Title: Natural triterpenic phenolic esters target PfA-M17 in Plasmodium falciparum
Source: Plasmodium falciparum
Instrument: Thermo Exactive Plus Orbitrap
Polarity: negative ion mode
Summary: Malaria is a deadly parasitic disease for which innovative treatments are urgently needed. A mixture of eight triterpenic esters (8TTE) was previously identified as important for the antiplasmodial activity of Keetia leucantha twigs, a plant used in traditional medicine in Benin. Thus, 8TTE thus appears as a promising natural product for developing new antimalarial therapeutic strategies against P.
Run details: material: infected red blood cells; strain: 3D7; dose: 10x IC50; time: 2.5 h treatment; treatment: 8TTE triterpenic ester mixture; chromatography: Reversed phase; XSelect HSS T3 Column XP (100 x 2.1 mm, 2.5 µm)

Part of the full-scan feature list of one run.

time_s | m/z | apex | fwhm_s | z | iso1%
730 | 229.192 | 9.7e5 | 14 | - | -
730 | 358.125 | 7.6e5 | 11 | 1 | 14
730 | 273.065 | 6.9e5 | 13 | 1 | 13
730 | 141.017 | 5.3e6 | 17 | - | -
730 | 172.098 | 1.9e6 | 48 | - | -
730 | 235.118 | 1.7e6 | 117 | 1 | 11
730 | 251.051 | 1.1e6 | 10 | 1 | 8
730 | 228.196 | 1.1e6 | 17 | 1 | 14
730 | 174.113 | 7.6e5 | 15 | 1 | 11
730 | 375.115 | 5.8e5 | 6 | 1 | 18
731 | 263.149 | 2.3e6 | 39 | 1 | 13
731 | 245.139 | 1.2e6 | 40 | - | -
731 | 373.306 | 1.0e6 | 15 | 1 | 23
731 | 234.134 | 7.8e5 | 61 | - | -
731 | 194.095 | 5.7e5 | 14 | - | -
733 | 232.118 | 3.0e6 | 3 | - | -
733 | 115.003 | 2.4e6 | 2 | - | -
733 | 472.168 | 6.8e5 | 9 | 1 | 20
734 | 247.057 | 3.8e6 | 7 | 1 | 11
734 | 191.092 | 2.2e6 | 6 | - | -
734 | 215.017 | 1.2e6 | 2 | - | -
734 | 229.046 | 6.5e5 | 7 | 1 | 9
734 | 275.021 | 1.1e6 | 2 | - | -
734 | 332.146 | 9.4e5 | 5 | 1 | 16
735 | 356.103 | 1.7e6 | 6 | 1 | 18
735 | 289.017 | 1.5e6 | 2 | - | -
735 | 152.071 | 9.8e5 | 5 | 1 | 10
737 | 275.021 | 2.9e6 | 5 | 1 | 9
737 | 215.017 | 2.0e6 | 7 | 1 | 9
737 | 289.017 | 1.9e6 | 3 | 1 | 9
737 | 243.048 | 1.7e6 | 8 | - | -
737 | 267.035 | 1.0e6 | 5 | 1 | 12
737 | 274.025 | 7.6e5 | 5 | 1 | 9
738 | 159.010 | 5.4e5 | 10 | - | -
739 | 132.972 | 8.0e5 | 6 | - | -
739 | 172.097 | 9.6e5 | 4 | - | -
742 | 129.019 | 3.1e6 | 3 | 1 | 5
743 | 216.160 | 1.2e6 | 23 | - | -
744 | 145.050 | 9.4e5 | 9 | 1 | 7
745 | 229.191 | 1.3e6 | 24 | 1 | 13
745 | 270.170 | 9.0e5 | 441 | - | -
745 | 175.036 | 8.0e5 | 20 | - | -
745 | 261.054 | 7.2e5 | 6 | 1 | 10
745 | 289.213 | 1.7e6 | 25 | 1 | 15
745 | 317.244 | 7.2e5 | 23 | - | -
745 | 279.082 | 6.2e5 | 21 | - | -
745 | 228.160 | 5.4e5 | 59 | - | -
745 | 245.114 | 5.3e5 | 6 | 1 | 12
748 | 192.095 | 3.6e6 | 6 | - | -
748 | 236.059 | 1.0e6 | 6 | 1 | 8
748 | 443.123 | 7.0e5 | 6 | 1 | 19
749 | 182.045 | 5.2e6 | 5 | 1 | 8
749 | 123.032 | 1.9e6 | 6 | 1 | 6
749 | 264.048 | 8.2e5 | 6 | 1 | 12
750 | 191.087 | 8.1e5 | 5 | - | -
750 | 141.055 | 1.5e6 | 12 | 1 | 8
750 | 191.096 | 9.1e5 | 9 | 1 | 8
751 | 177.076 | 2.8e6 | 14 | - | -
751 | 236.023 | 1.0e6 | 5 | 1 | 8
751 | 240.160 | 7.8e5 | 14 | 1 | 15
751 | 114.092 | 5.2e5 | 23 | - | -
752 | 210.149 | 5.9e5 | 24 | - | -
752 | 302.099 | 2.5e6 | 6 | 1 | 13
753 | 177.022 | 9.0e5 | 6 | 1 | 7
754 | 217.107 | 2.0e6 | 30 | - | -
754 | 373.306 | 1.1e6 | 23 | - | -
754 | 273.095 | 6.2e5 | 12 | 1 | 13
754 | 152.071 | 1.0e6 | 5 | 1 | 10
754 | 251.051 | 8.4e5 | 23 | 1 | 10
754 | 390.285 | 6.2e5 | 31 | 1 | 24
754 | 185.043 | 6.2e5 | 24 | - | -
754 | 161.081 | 5.3e5 | 16 | - | -
755 | 160.025 | 2.5e6 | 3 | - | -
755 | 296.183 | 9.0e5 | 20 | - | -
757 | 200.165 | 4.5e6 | 29 | - | -
757 | 223.019 | 5.6e5 | 31 | - | -
760 | 276.198 | 1.8e6 | 39 | - | -
760 | 172.098 | 1.5e6 | 39 | - | -
760 | 236.023 | 1.1e6 | 5 | 1 | 9
760 | 174.040 | 3.2e6 | 5 | 1 | 7
760 | 362.120 | 7.0e5 | 5 | 1 | 16
760 | 201.168 | 5.6e5 | 29 | - | -
760 | 129.055 | 5.3e5 | 39 | - | -
761 | 160.025 | 5.0e6 | 11 | 1 | 5
761 | 177.076 | 3.5e6 | 8 | - | -
761 | 209.058 | 7.6e5 | 39 | - | -
763 | 188.056 | 4.8e6 | 2 | - | -
763 | 159.066 | 1.0e6 | 36 | 1 | 9
763 | 523.152 | 9.1e5 | 4 | 1 | 21
763 | 343.075 | 8.3e5 | 6 | 1 | 11
763 | 440.250 | 5.8e5 | 6 | 1 | 22
764 | 133.014 | 3.1e6 | 14 | - | -
764 | 145.050 | 9.3e5 | 8 | 1 | 7
764 | 537.167 | 5.8e5 | 4 | 1 | 22
764 | 151.040 | 2.3e6 | 2 | - | -
767 | 131.071 | 6.9e5 | 26 | - | -
767 | 177.076 | 3.5e6 | 5 | - | -
767 | 245.114 | 1.8e6 | 6 | 1 | 11
767 | 227.103 | 5.9e5 | 5 | 1 | 13
768 | 257.077 | 8.2e5 | 6 | 1 | 13
